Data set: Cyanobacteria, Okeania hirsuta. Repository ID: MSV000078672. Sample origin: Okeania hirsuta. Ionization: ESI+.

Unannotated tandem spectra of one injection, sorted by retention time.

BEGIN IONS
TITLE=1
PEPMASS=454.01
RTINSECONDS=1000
435.305 100
421.846 89
416.268 81
418.415 45
417.392 44
390.120 43
309.899 41
338.982 40
255.185 39
407.138 39
311.379 36
259.324 33
451.378 32
343.960 31
182.148 31
352.201 30
286.304 28
408.069 27
END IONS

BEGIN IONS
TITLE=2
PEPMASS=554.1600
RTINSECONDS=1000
450.301 100
522.033 88
536.147 57
510.411 29
432.394 28
503.991 23
521.198 22
535.310 20
414.335 19
526.436 15
494.358 12
492.193 10
508.047 10
466.342 8
422.340 7
384.268 7
420.056 6
474.486 6
END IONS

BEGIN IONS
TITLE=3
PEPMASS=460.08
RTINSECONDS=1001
441.317 100
409.255 60
442.227 54
415.267 37
427.283 35
423.251 30
443.351 28
413.303 27
431.234 22
424.285 20
399.443 17
315.247 16
401.445 16
218.129 15
412.340 14
429.049 12
403.239 11
184.162 10
END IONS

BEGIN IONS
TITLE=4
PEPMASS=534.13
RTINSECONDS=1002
501.252 100
497.406 70
496.346 65
495.251 58
446.243 51
438.380 46
502.274 28
515.296 27
516.223 23
474.247 22
274.141 13
420.209 12
498.469 10
489.266 9
447.443 9
278.227 9
432.169 8
503.351 7
END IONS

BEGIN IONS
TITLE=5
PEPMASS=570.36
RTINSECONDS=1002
366.153 100
552.306 41
466.126 15
526.262 13
465.162 11
525.224 10
510.094 8
551.321 7
436.097 6
509.198 5
538.212 5
421.246 5
384.164 4
422.303 4
332.264 4
508.139 4
524.068 3
542.382 3
END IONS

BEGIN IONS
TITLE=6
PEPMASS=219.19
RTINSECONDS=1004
144.980 100
162.998 67
177.149 39
89.069 34
201.096 22
203.164 19
107.009 11
120.957 7
173.082 6
161.040 6
175.161 5
100.926 5
159.121 4
95.107 4
135.126 3
147.094 3
143.080 3
208.053 2
END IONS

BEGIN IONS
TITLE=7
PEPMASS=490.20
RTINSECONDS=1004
458.317 100
472.323 40
471.375 37
374.228 30
454.158 18
461.906 17
448.835 14
443.495 14
366.146 13
412.280 13
409.169 13
233.938 11
359.238 10
421.877 9
256.065 8
329.013 8
163.984 7
391.100 7
END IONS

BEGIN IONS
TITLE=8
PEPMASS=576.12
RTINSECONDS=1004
494.204 100
472.206 44
496.348 43
480.239 35
495.334 30
474.167 18
473.288 14
482.383 14
540.354 10
481.326 9
450.289 8
506.986 7
439.077 5
490.234 5
303.135 5
543.976 4
558.171 4
557.122 4
END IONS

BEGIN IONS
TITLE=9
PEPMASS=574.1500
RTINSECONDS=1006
494.207 100
472.348 34
480.184 29
471.742 7
556.151 3
384.131 2
368.082 2
END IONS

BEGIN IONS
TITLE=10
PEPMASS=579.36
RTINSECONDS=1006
353.154 100
561.138 96
496.253 51
341.086 36
474.144 20
497.323 18
482.263 11
249.018 6
475.121 5
483.411 4
519.152 3
540.129 3
477.433 3
230.933 3
511.005 3
498.403 3
532.185 3
481.343 3
END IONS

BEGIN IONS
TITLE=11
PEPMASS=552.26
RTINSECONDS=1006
519.992 100
534.087 63
501.932 33
217.977 5
406.291 4
471.326 4
422.191 3
420.166 3
421.117 3
506.235 3
366.150 2
END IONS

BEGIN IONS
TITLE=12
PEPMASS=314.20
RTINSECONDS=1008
296.111 100
281.199 13
295.024 11
205.863 11
195.136 11
305.078 10
297.231 10
282.194 10
304.370 9
253.052 8
299.168 7
254.178 7
170.051 6
207.067 6
305.768 6
149.072 6
290.850 5
268.074 5
END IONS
